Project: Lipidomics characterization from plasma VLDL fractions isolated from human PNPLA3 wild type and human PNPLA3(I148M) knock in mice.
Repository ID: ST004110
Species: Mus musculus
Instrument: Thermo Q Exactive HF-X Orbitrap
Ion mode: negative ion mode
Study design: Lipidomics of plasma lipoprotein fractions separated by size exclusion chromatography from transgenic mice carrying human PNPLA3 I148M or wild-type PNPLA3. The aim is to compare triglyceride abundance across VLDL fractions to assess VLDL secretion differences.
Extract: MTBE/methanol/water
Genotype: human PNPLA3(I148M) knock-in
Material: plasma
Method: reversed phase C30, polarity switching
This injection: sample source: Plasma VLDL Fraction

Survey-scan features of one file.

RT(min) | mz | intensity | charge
10.15 | 301.5263 | 5.7e4 | -
10.17 | 838.9486 | 8.1e4 | -
10.17 | 484.9550 | 7.3e4 | -
10.18 | 208.0725 | 9.4e4 | -
10.20 | 500.9067 | 7.1e4 | -
10.20 | 334.0263 | 5.3e4 | -
10.21 | 249.9639 | 9.9e4 | -
10.21 | 367.1353 | 7.3e4 | -
10.21 | 658.8200 | 5.9e4 | -
10.23 | 210.8838 | 1.2e5 | -
10.23 | 352.8541 | 1.0e5 | -
10.23 | 424.8889 | 7.9e4 | -
10.23 | 735.5823 | 6.4e4 | -
10.23 | 610.8424 | 5.5e4 | -
10.23 | 638.8135 | 4.7e4 | -
10.24 | 299.0980 | 8.3e4 | -
10.26 | 582.9092 | 9.9e4 | -
10.26 | 311.1692 | 8.3e4 | -
10.26 | 538.9262 | 7.5e4 | -
10.26 | 330.1119 | 7.4e4 | -
10.27 | 237.0757 | 6.6e4 | -
10.27 | 339.9045 | 5.3e4 | -
10.30 | 702.5882 | 1.4e5 | -
10.30 | 248.8310 | 9.9e4 | -
10.30 | 357.0645 | 6.0e4 | -
10.32 | 634.8816 | 6.3e4 | -
10.33 | 249.9639 | 8.2e4 | -
10.33 | 369.1032 | 7.8e4 | -
10.33 | 403.0934 | 6.7e4 | -
10.34 | 769.5722 | 1.4e5 | -
10.34 | 814.6008 | 7.3e4 | -
10.34 | 384.9485 | 6.2e4 | -
10.36 | 582.8823 | 7.3e4 | -
10.36 | 287.0698 | 5.1e4 | -
10.37 | 624.8593 | 8.9e4 | -
10.37 | 343.1242 | 8.0e4 | -
10.37 | 367.1353 | 7.9e4 | -
10.39 | 236.9297 | 1.3e5 | -
10.39 | 250.9805 | 1.1e5 | -
10.39 | 285.9092 | 6.6e4 | -
10.40 | 514.8938 | 1.2e5 | -
10.40 | 248.7302 | 8.8e4 | -
10.40 | 249.1175 | 8.6e4 | -
10.42 | 466.9448 | 6.2e4 | -
10.43 | 552.9425 | 8.9e4 | -
10.43 | 353.9549 | 7.0e4 | -
10.43 | 299.0983 | 6.6e4 | -
10.43 | 372.1275 | 6.5e4 | -
10.43 | 325.1843 | 5.8e4 | -
10.45 | 314.9096 | 1.4e5 | -
10.45 | 484.9550 | 8.0e4 | -
10.45 | 652.8292 | 7.7e4 | -
10.45 | 212.9649 | 6.2e4 | -
10.45 | 239.9029 | 6.2e4 | -
10.46 | 534.9314 | 5.1e4 | -
10.48 | 414.9854 | 4.7e4 | -
10.51 | 262.9897 | 9.5e4 | -
10.54 | 304.9144 | 6.7e4 | -
10.55 | 384.9485 | 7.8e4 | -
10.55 | 726.6464 | 7.4e4 | -
10.57 | 610.8422 | 8.6e4 | -
10.57 | 253.1448 | 6.7e4 | -
10.57 | 582.9089 | 6.4e4 | -
10.58 | 249.9635 | 8.1e4 | -
10.58 | 316.9610 | 4.9e4 | -
10.61 | 484.9554 | 6.7e4 | -
10.63 | 346.9973 | 8.3e4 | -
10.65 | 550.9453 | 8.2e4 | -
10.65 | 586.8369 | 5.5e4 | -
10.67 | 294.9539 | 9.1e4 | -
10.67 | 443.1510 | 6.1e4 | -
10.67 | 440.8896 | 5.7e4 | -
10.68 | 224.8789 | 9.6e4 | -
10.68 | 250.1600 | 9.5e4 | -
10.68 | 247.7951 | 9.5e4 | -
10.68 | 249.1185 | 9.4e4 | -
10.70 | 242.1765 | 9.4e4 | -
10.74 | 550.8806 | 8.5e4 | -
10.76 | 747.6178 | 1.0e5 | -
10.76 | 540.8578 | 9.0e4 | -
10.76 | 248.8273 | 9.0e4 | -
10.76 | 362.8762 | 6.4e4 | -
10.77 | 248.8301 | 1.3e5 | -
10.77 | 482.9577 | 9.8e4 | -
10.77 | 536.8640 | 8.8e4 | -
10.79 | 224.8761 | 1.4e5 | -
10.79 | 726.6454 | 9.6e4 | -
10.79 | 208.0726 | 8.2e4 | -
10.79 | 582.9088 | 6.1e4 | -
10.83 | 393.9435 | 6.7e4 | -
10.85 | 403.0932 | 1.1e5 | -
10.86 | 562.8748 | 1.7e5 | -
10.86 | 236.9298 | 1.0e5 | -
10.86 | 219.0984 | 8.2e4 | -
10.86 | 640.8105 | 7.4e4 | -
10.88 | 500.9066 | 9.0e4 | -
10.89 | 250.9806 | 9.3e4 | -
10.90 | 224.8736 | 1.3e5 | -
10.90 | 727.6011 | 8.8e4 | -
10.90 | 590.8982 | 5.9e4 | -
10.92 | 472.9355 | 8.2e4 | -
10.92 | 726.6460 | 7.5e4 | -
10.92 | 838.9482 | 7.1e4 | -
10.93 | 367.1351 | 7.2e4 | -
10.93 | 571.8930 | 5.4e4 | -
10.95 | 243.0605 | 9.8e4 | -
10.95 | 552.9427 | 7.1e4 | -
10.96 | 299.0980 | 9.1e4 | -
10.96 | 458.8945 | 7.3e4 | -
10.96 | 304.9144 | 5.7e4 | -
10.98 | 845.5905 | 1.9e5 | 1
10.98 | 650.4052 | 7.1e4 | -
10.98 | 642.8073 | 5.9e4 | -
10.98 | 440.8895 | 5.6e4 | -
10.99 | 624.8603 | 7.7e4 | -
10.99 | 317.0965 | 5.6e4 | -
11.01 | 330.1119 | 1.0e5 | -
11.02 | 582.9094 | 7.0e4 | -
11.02 | 230.0415 | 6.8e4 | -
11.02 | 590.8977 | 5.3e4 | -
11.04 | 372.1139 | 1.0e5 | -
11.04 | 540.8581 | 6.9e4 | -
11.05 | 314.9094 | 1.5e5 | -
11.05 | 236.9297 | 8.1e4 | -
11.08 | 311.1692 | 9.3e4 | -
11.08 | 399.9600 | 5.3e4 | -
11.10 | 249.9641 | 8.2e4 | -
11.10 | 357.0642 | 8.0e4 | -
11.10 | 280.0898 | 7.7e4 | -
11.11 | 249.1187 | 1.1e5 | -
11.11 | 287.0987 | 5.9e4 | -
11.11 | 414.9851 | 5.2e4 | -
11.14 | 249.0096 | 1.5e5 | -
11.16 | 343.1240 | 8.7e4 | -
11.16 | 467.9483 | 8.2e4 | -
11.16 | 688.9577 | 7.0e4 | -
11.17 | 536.8641 | 7.7e4 | -
11.19 | 247.7952 | 9.0e4 | -
11.19 | 484.9549 | 8.0e4 | -
11.19 | 303.9140 | 6.7e4 | -
11.20 | 550.9452 | 7.8e4 | -
11.21 | 582.9086 | 5.1e4 | -
11.21 | 576.8820 | 4.9e4 | -
11.23 | 224.8756 | 1.3e5 | -
11.23 | 568.8933 | 7.6e4 | -
11.23 | 299.9191 | 5.8e4 | -
11.24 | 346.9973 | 9.0e4 | -
11.24 | 726.6461 | 9.0e4 | -
11.26 | 384.9484 | 8.6e4 | -
11.26 | 212.9648 | 6.6e4 | -
11.26 | 250.9806 | 6.3e4 | -
11.26 | 458.8947 | 5.4e4 | -
11.27 | 439.4159 | 6.2e4 | -
11.29 | 756.9454 | 7.2e4 | -
11.29 | 514.9204 | 5.3e4 | -
11.30 | 267.0679 | 8.1e4 | -
11.30 | 262.9897 | 7.6e4 | -
11.30 | 317.0966 | 5.5e4 | -
11.30 | 278.1110 | 5.4e4 | -
11.32 | 343.1241 | 9.7e4 | -
11.32 | 372.1274 | 8.6e4 | -
11.32 | 367.1350 | 6.0e4 | -
11.32 | 411.3851 | 5.2e4 | -
11.32 | 582.8821 | 4.8e4 | -
11.32 | 472.9364 | 4.7e4 | -
11.33 | 466.9444 | 6.8e4 | -
11.35 | 624.8592 | 8.9e4 | -
11.35 | 443.1513 | 5.5e4 | -
11.39 | 346.9975 | 9.7e4 | -
11.39 | 236.9299 | 8.9e4 | -
11.42 | 249.9639 | 9.6e4 | -
11.44 | 552.9425 | 6.9e4 | -
11.44 | 362.9414 | 6.3e4 | -
11.45 | 550.8807 | 1.0e5 | -
11.45 | 414.9849 | 4.8e4 | -
11.47 | 403.0934 | 8.8e4 | -
11.47 | 294.9539 | 7.7e4 | -
11.51 | 652.8288 | 9.6e4 | -
11.51 | 237.0757 | 7.3e4 | -
11.52 | 242.1765 | 1.0e5 | -
11.52 | 249.9638 | 9.9e4 | -
11.52 | 500.9068 | 6.8e4 | -
11.52 | 582.9092 | 5.3e4 | -
11.54 | 838.9490 | 1.1e5 | -
11.54 | 267.0680 | 8.3e4 | -
11.54 | 250.9806 | 7.3e4 | -
11.55 | 439.4162 | 9.4e4 | -
11.55 | 484.9548 | 8.0e4 | -
11.57 | 726.6455 | 6.8e4 | -
11.58 | 294.9539 | 8.3e4 | -
11.58 | 278.1111 | 8.2e4 | -
11.61 | 243.0605 | 8.5e4 | -
11.61 | 540.8578 | 8.1e4 | -
11.61 | 228.9052 | 7.5e4 | -
11.61 | 230.0414 | 6.9e4 | -
11.61 | 642.8071 | 5.7e4 | -
11.63 | 446.9063 | 1.5e5 | -
11.63 | 582.8821 | 9.3e4 | -
11.64 | 248.7295 | 9.4e4 | -
11.66 | 248.9327 | 7.0e4 | -
11.66 | 245.9888 | 6.1e4 | -
11.67 | 249.9638 | 1.0e5 | -
11.73 | 249.1155 | 9.2e4 | -
11.73 | 294.9537 | 9.0e4 | -
11.73 | 658.8198 | 6.8e4 | -
11.73 | 403.0932 | 6.2e4 | -
11.73 | 372.1276 | 6.0e4 | -
11.75 | 249.2144 | 9.2e4 | -
11.75 | 369.1034 | 5.4e4 | -
11.75 | 355.0872 | 5.0e4 | -
11.77 | 248.8274 | 1.1e5 | -
11.77 | 231.0485 | 7.9e4 | -
11.80 | 838.9486 | 9.7e4 | -
11.82 | 249.9639 | 9.1e4 | -
11.82 | 362.8762 | 6.8e4 | -
11.82 | 301.5248 | 6.7e4 | -
11.83 | 624.8598 | 7.7e4 | -
11.85 | 280.0898 | 9.3e4 | -
11.85 | 472.9357 | 7.5e4 | -
11.85 | 582.9084 | 5.7e4 | -
11.86 | 500.9059 | 6.5e4 | -
11.91 | 425.4002 | 5.5e4 | -
11.92 | 224.8735 | 1.5e5 | -
11.92 | 534.9314 | 8.3e4 | -
11.92 | 814.6017 | 7.5e4 | -
11.94 | 249.9637 | 1.0e5 | -
11.95 | 249.0093 | 1.6e5 | -
11.95 | 372.1274 | 8.3e4 | -
11.95 | 315.0820 | 7.6e4 | -
11.95 | 212.9648 | 6.7e4 | -
11.97 | 339.9045 | 6.8e4 | -
11.97 | 443.1514 | 5.1e4 | -
12.00 | 552.9427 | 7.9e4 | -
12.01 | 467.4471 | 5.0e4 | -
12.02 | 562.8746 | 1.6e5 | -
12.02 | 828.5639 | 1.4e5 | 1
12.02 | 249.1194 | 9.9e4 | -
12.02 | 652.8291 | 8.4e4 | -
12.02 | 303.9138 | 7.0e4 | -
12.02 | 299.9190 | 5.4e4 | -
12.04 | 514.9220 | 6.3e4 | -
12.05 | 843.5943 | 7.6e4 | -
12.07 | 249.0233 | 1.3e5 | -
12.07 | 384.9483 | 8.7e4 | -
12.07 | 314.9092 | 7.2e4 | -
12.10 | 640.8101 | 9.2e4 | -
12.10 | 253.1450 | 6.5e4 | -
12.10 | 208.0496 | 4.6e4 | -
12.11 | 249.0142 | 8.5e4 | -
12.11 | 690.9569 | 5.3e4 | -
12.13 | 799.6106 | 1.9e5 | -
12.13 | 658.8204 | 8.8e4 | -
12.13 | 425.4007 | 6.6e4 | -
12.13 | 397.3689 | 6.4e4 | -
12.13 | 311.0479 | 5.6e4 | -
12.14 | 403.0931 | 9.4e4 | -
12.14 | 249.1152 | 9.1e4 | -
12.16 | 812.6291 | 1.2e5 | -
12.16 | 357.1527 | 5.4e4 | -
12.19 | 610.8429 | 8.0e4 | -
12.19 | 616.8719 | 6.9e4 | -
12.19 | 642.8079 | 6.6e4 | -
12.20 | 747.6129 | 1.9e5 | -
12.20 | 311.1695 | 1.0e5 | -
12.20 | 287.0693 | 1.0e5 | -
12.22 | 248.9368 | 1.3e5 | -
12.22 | 778.6385 | 1.2e5 | -
12.22 | 249.1182 | 1.1e5 | -
12.22 | 229.1088 | 5.8e4 | -
12.23 | 208.0725 | 1.4e5 | -
12.23 | 474.9330 | 1.2e5 | -
12.23 | 334.0267 | 5.9e4 | -
12.25 | 472.9109 | 1.9e5 | -
12.25 | 262.9896 | 1.2e5 | -
12.25 | 726.6450 | 1.0e5 | -
12.25 | 727.6018 | 9.9e4 | -
12.25 | 701.5853 | 9.6e4 | -
12.25 | 622.7969 | 9.2e4 | -
12.25 | 541.8622 | 7.9e4 | -
12.25 | 485.9585 | 6.7e4 | -
12.25 | 481.4635 | 6.5e4 | -
12.26 | 504.8755 | 1.8e5 | -
12.26 | 574.8199 | 1.8e5 | -
12.26 | 517.9221 | 1.7e5 | -
12.26 | 570.8252 | 1.6e5 | -
12.26 | 503.9071 | 1.5e5 | -
12.26 | 439.4159 | 9.8e4 | -
12.26 | 555.8776 | 9.4e4 | -
12.26 | 462.8893 | 9.3e4 | -
12.26 | 294.9539 | 9.0e4 | -
12.26 | 699.6187 | 8.3e4 | -
12.26 | 304.9144 | 7.9e4 | -
12.26 | 476.9046 | 7.8e4 | -
12.26 | 467.9486 | 7.6e4 | -
12.26 | 438.9495 | 7.2e4 | -
12.26 | 524.9073 | 6.6e4 | -
12.28 | 526.8171 | 1.8e5 | -
12.28 | 249.9639 | 1.6e5 | -
12.28 | 566.8930 | 1.4e5 | -
12.28 | 510.8655 | 1.3e5 | -
12.28 | 602.8521 | 1.3e5 | -
12.28 | 357.0643 | 1.2e5 | -
12.28 | 582.8440 | 1.1e5 | -
12.28 | 507.9005 | 1.0e5 | -
12.28 | 498.9711 | 7.9e4 | -
12.28 | 488.8617 | 7.5e4 | -
12.28 | 515.9253 | 6.6e4 | -
12.29 | 590.8326 | 1.5e5 | -
12.29 | 544.8526 | 1.2e5 | -
12.29 | 772.9589 | 9.1e4 | -
12.29 | 496.9737 | 9.0e4 | -
12.29 | 362.9415 | 6.9e4 | -
12.30 | 568.8916 | 1.6e5 | -
12.30 | 398.8869 | 1.5e5 | -
12.30 | 456.9605 | 1.5e5 | -
12.30 | 532.9319 | 1.4e5 | -
12.30 | 688.9583 | 1.4e5 | -
12.30 | 454.9008 | 1.3e5 | -
12.30 | 528.8142 | 1.3e5 | -
12.30 | 453.4321 | 1.2e5 | -
12.30 | 369.1031 | 1.0e5 | -
12.30 | 469.9458 | 9.8e4 | -
12.30 | 397.3691 | 9.4e4 | -
12.30 | 468.9168 | 8.2e4 | -
12.30 | 592.8293 | 7.7e4 | -
12.30 | 510.8907 | 7.1e4 | -
12.30 | 448.9966 | 5.5e4 | -
12.30 | 292.0905 | 4.9e4 | -
12.32 | 572.8223 | 2.0e5 | -
12.32 | 262.0750 | 1.8e5 | -
12.32 | 564.8956 | 1.6e5 | -
12.32 | 474.9077 | 1.3e5 | -
12.32 | 424.9341 | 1.3e5 | -
12.32 | 253.1448 | 1.1e5 | -
12.32 | 434.9810 | 1.0e5 | -
12.32 | 538.8376 | 1.0e5 | -
12.32 | 598.8569 | 9.3e4 | -
12.32 | 918.6149 | 9.2e4 | -
12.32 | 558.8685 | 9.0e4 | -
12.32 | 342.0535 | 7.8e4 | -
12.32 | 488.9489 | 5.9e4 | -
12.33 | 480.9609 | 2.0e5 | -
12.33 | 534.8671 | 1.7e5 | -
12.33 | 496.8502 | 1.5e5 | -
12.33 | 540.8338 | 1.5e5 | -
12.33 | 722.6185 | 1.4e5 | 1
12.33 | 224.8739 | 1.3e5 | -
12.33 | 542.8305 | 1.3e5 | -
12.33 | 534.9305 | 1.2e5 | -
12.33 | 620.7999 | 1.1e5 | -
12.33 | 299.9191 | 1.0e5 | -
12.33 | 711.6537 | 8.1e4 | -
12.33 | 544.8278 | 8.0e4 | -
12.35 | 519.9194 | 1.8e5 | -
12.35 | 508.8690 | 1.7e5 | -
12.35 | 212.9789 | 1.7e5 | -
12.35 | 530.9348 | 1.2e5 | -
12.35 | 425.4004 | 9.9e4 | -
12.35 | 576.8164 | 9.6e4 | -
12.35 | 358.0862 | 8.3e4 | -
12.35 | 344.0909 | 8.3e4 | -
12.35 | 483.4428 | 7.5e4 | -
12.36 | 249.0139 | 1.3e5 | -
12.36 | 248.8272 | 1.2e5 | -
12.36 | 507.2078 | 1.2e5 | -
12.36 | 427.9718 | 1.2e5 | -
12.36 | 483.9612 | 1.1e5 | -
12.36 | 280.0899 | 1.0e5 | -
12.36 | 411.3851 | 9.5e4 | -
12.36 | 455.4115 | 9.3e4 | -
12.36 | 372.1272 | 8.9e4 | -
12.36 | 237.0756 | 8.7e4 | -
12.36 | 414.1248 | 8.7e4 | -
12.36 | 315.0821 | 8.5e4 | -
12.36 | 209.1542 | 7.7e4 | -
12.36 | 230.0414 | 6.8e4 | -
12.38 | 455.1516 | 1.0e5 | -
12.38 | 770.9620 | 8.7e4 | -
12.38 | 427.1561 | 8.5e4 | -
12.38 | 844.9498 | 8.2e4 | -
12.39 | 372.1140 | 2.0e5 | -
12.39 | 550.9452 | 1.2e5 | -
12.39 | 267.0680 | 1.1e5 | -
12.39 | 793.6306 | 9.9e4 | -
12.39 | 876.5227 | 9.8e4 | -
12.39 | 287.0987 | 8.5e4 | -
12.39 | 457.1674 | 6.9e4 | -
12.41 | 618.8678 | 1.9e5 | -
12.41 | 538.9265 | 1.7e5 | -
12.41 | 249.0093 | 1.5e5 | -
12.41 | 443.1513 | 1.2e5 | -
12.41 | 642.8071 | 1.1e5 | -
12.41 | 355.0872 | 1.0e5 | -
12.41 | 582.9092 | 1.0e5 | -
12.41 | 624.8601 | 9.7e4 | -
12.41 | 386.1298 | 9.3e4 | -
12.41 | 540.9235 | 9.3e4 | -
12.41 | 311.1692 | 9.2e4 | -
12.41 | 652.8290 | 9.1e4 | -
12.41 | 552.9432 | 8.7e4 | -
